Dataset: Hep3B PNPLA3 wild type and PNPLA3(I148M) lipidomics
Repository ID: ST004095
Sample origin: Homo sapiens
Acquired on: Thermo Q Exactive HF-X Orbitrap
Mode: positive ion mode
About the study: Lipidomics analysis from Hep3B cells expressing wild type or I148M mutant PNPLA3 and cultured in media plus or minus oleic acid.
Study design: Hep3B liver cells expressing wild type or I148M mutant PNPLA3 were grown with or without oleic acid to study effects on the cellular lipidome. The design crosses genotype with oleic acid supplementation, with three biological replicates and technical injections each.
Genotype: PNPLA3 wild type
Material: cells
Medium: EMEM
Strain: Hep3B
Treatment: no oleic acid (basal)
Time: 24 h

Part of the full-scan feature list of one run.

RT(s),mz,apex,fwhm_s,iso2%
1235,993.860,1.5e6,4,-
1235,419.315,1.4e6,7,-
1235,238.204,1.1e6,4,-
1235,628.499,1.0e6,4,-
1235,644.494,8.8e5,10,-
1235,723.601,3.4e6,21,-
1235,1861.616,2.8e6,5,90
1235,666.658,2.2e6,16,-
1235,1835.598,1.8e6,5,-
1235,630.618,1.2e6,4,-
1235,512.300,8.9e5,5,-
1236,982.842,6.1e6,4,-
1236,947.745,6.0e6,4,-
1236,653.550,5.9e6,5,-
1236,1836.602,3.4e6,4,-
1236,963.906,2.0e6,21,-
1236,570.457,2.0e6,21,-
1236,886.858,1.3e6,4,-
1237,1004.861,4.9e6,7,-
1237,719.574,3.0e6,4,-
1237,663.453,2.1e6,26,-
1237,918.621,1.8e6,4,-
1237,935.122,1.7e6,4,-
1237,871.714,1.5e6,4,-
1237,919.613,1.2e6,4,-
1238,958.841,6.6e6,4,-
1238,923.744,5.4e6,4,-
1238,1811.600,4.7e6,4,89
1238,1600.404,4.7e6,4,-
1238,910.791,4.0e6,4,-
1239,1573.385,6.5e6,4,-
1240,1785.587,6.7e6,4,-
1240,897.731,6.2e6,5,-
1240,1767.543,5.4e6,3,-
1240,917.829,4.6e6,6,-
1240,918.845,4.3e6,5,-
1241,1759.570,6.5e6,4,-
1241,219.202,3.7e6,5,-
1241,219.447,2.4e6,4,-
1242,884.446,6.7e6,4,-
1242,1715.502,5.5e6,5,-
1242,870.244,4.1e6,5,-
1242,219.196,3.8e6,6,-
1243,885.462,4.3e6,4,-
1243,302.793,2.3e6,13,-
1243,844.561,6.4e6,4,-
1243,859.109,6.3e6,4,-
1243,1688.494,5.2e6,5,-
1243,212.949,2.9e6,6,-
1243,606.552,2.9e6,11,-
1243,212.943,2.3e6,6,-
1244,212.692,4.3e6,6,-
1244,833.760,2.6e6,6,-
1245,214.386,4.9e6,10,-
1245,212.698,4.0e6,8,-
1245,851.224,3.2e6,5,-
1246,817.882,5.4e6,5,-
1246,818.874,3.1e6,5,-
1246,302.788,2.0e6,12,-
1246,209.405,1.8e6,4,-
1247,1662.469,6.0e6,5,86
1247,206.188,3.1e6,6,-
1247,832.758,3.0e6,5,-
1247,206.194,2.8e6,6,-
1247,206.439,2.4e6,5,-
1247,206.445,1.9e6,5,-
1247,1633.384,1.8e6,4,-
1248,824.330,3.3e6,5,-
1248,274.274,2.7e6,53,-
1249,914.816,4.0e6,3,-
1249,684.611,2.4e6,4,-
1250,966.848,6.9e6,5,-
1250,845.699,5.7e6,8,-
1250,876.700,3.7e6,4,-
1250,214.391,3.6e6,9,-
1250,876.901,3.5e6,4,-
1250,888.801,3.5e6,5,-
1250,908.775,3.1e6,10,-
1250,601.518,2.3e6,8,-
1250,1715.512,2.0e6,4,-
1251,932.825,6.0e6,5,-
1251,1723.570,5.2e6,8,71
1251,897.730,3.3e6,5,-
1251,1788.602,2.5e6,5,-
1251,600.468,9.1e5,17,-
1252,963.906,1.7e6,20,-
1252,759.672,2.3e6,22,-
1252,1004.864,2.1e6,7,-
1252,1700.565,1.8e6,10,-
1252,1497.355,1.6e6,4,-
1252,556.442,1.2e6,20,-
1252,615.487,9.5e5,9,-
1253,843.741,5.6e6,6,-
1253,933.787,4.2e6,6,35
1253,921.787,3.8e6,4,-
1253,1645.522,3.4e6,7,-
1253,1749.585,2.8e6,10,86
1253,1512.373,1.9e6,4,-
1253,960.807,1.8e6,4,-
1253,313.321,1.8e6,7,-
1253,859.715,1.4e6,4,-
1253,949.761,1.4e6,4,-
1253,338.341,1.1e6,18,-
1253,384.326,1.1e6,18,-
1253,290.269,7.4e5,4,-
1254,1363.203,4.1e6,4,-
1254,907.771,3.8e6,9,-
1254,1789.612,1.9e6,8,-
1254,719.648,1.6e6,16,-
1254,1827.633,1.5e6,9,-
1254,972.858,1.4e6,4,-
1254,629.550,1.3e6,7,-
1255,1697.555,5.5e6,11,73
1255,1775.603,3.3e6,7,66
1255,1801.618,2.3e6,8,83
1255,700.606,1.4e6,23,-
1255,222.700,1.2e6,4,-
1255,1768.558,9.6e5,4,-
1256,911.745,6.2e6,5,24
1256,836.769,4.2e6,4,-
1256,932.860,3.5e6,4,-
1256,898.637,3.3e6,4,-
1256,883.094,3.3e6,4,-
1256,1742.543,3.1e6,4,87
1256,978.848,3.0e6,10,-
1256,891.717,2.7e6,4,-
1256,884.085,2.2e6,4,-
1256,899.656,2.0e6,4,-
1256,704.630,1.6e6,20,-
1256,872.767,1.1e6,8,-
1256,664.457,1.1e6,17,-
1256,222.706,1.0e6,4,-
1256,222.951,1.0e6,4,-
1257,967.880,2.1e6,14,-
1257,589.519,1.7e6,5,-
1257,584.473,1.3e6,8,-
1257,760.582,1.2e6,14,-
1257,713.655,1.1e6,14,-
1257,1778.611,1.0e6,16,-
1257,216.447,1.0e6,4,-
1257,468.389,9.4e5,9,-
1258,716.633,5.4e6,4,-
1258,1716.518,3.8e6,4,62
1258,1563.401,3.8e6,5,54
1258,666.601,2.3e6,27,-
1258,1674.548,2.2e6,8,-
1258,864.329,1.6e6,4,-
1258,216.202,1.5e6,6,-
1258,1677.498,1.3e6,4,-
1258,644.494,9.2e5,12,-
1258,216.453,8.8e5,4,-
1258,681.593,7.3e5,12,-
1259,872.283,5.2e6,4,-
1259,857.412,5.1e6,4,-
1259,873.301,3.2e6,4,-
1259,216.196,1.7e6,6,-
1259,217.104,1.1e6,17,-
1259,218.211,9.6e5,8,-
1259,394.353,8.2e5,11,-
1259,391.284,7.7e5,11,-
1259,563.503,6.5e6,6,-
1259,976.927,1.1e6,4,-
1259,716.552,7.9e5,12,-
1260,1646.526,3.2e6,5,-
1260,1690.505,2.6e6,4,80
1260,845.932,2.2e6,4,-
1260,1828.636,1.8e6,9,-
1260,1537.385,1.3e6,12,60
1260,246.101,1.1e6,17,-
1260,832.719,1.0e6,4,-
1260,209.692,9.4e5,5,-
1260,669.625,8.2e5,9,-
1261,859.715,5.0e6,5,25
1261,537.487,3.0e6,5,-
1261,1664.493,2.1e6,4,-
1261,1032.896,1.6e6,6,44
1261,707.605,1.2e6,9,-
1261,209.698,8.1e5,5,-
1262,729.658,2.1e6,20,-
1262,630.618,2.0e6,5,-
1262,1037.896,1.5e6,4,-
1262,725.687,1.5e6,20,-
1262,914.889,1.3e6,5,-
1262,1036.892,1.3e6,5,-
1262,1001.793,1.2e6,4,-
1262,1051.913,9.3e5,5,-
1262,1726.585,9.3e5,6,-
1262,313.143,6.2e5,5,-
1263,985.819,4.0e6,5,27
1263,666.657,2.4e6,56,-
1263,724.604,2.3e6,21,-
1263,663.640,1.1e6,15,-
1263,747.663,8.4e5,5,-
1263,739.703,8.3e5,6,-
1263,721.586,8.2e5,5,-
1263,512.300,6.8e5,6,-
1264,742.649,4.7e6,4,-
1264,994.879,1.1e6,4,-
1264,290.269,7.3e5,5,-
1264,855.740,6.5e5,4,-
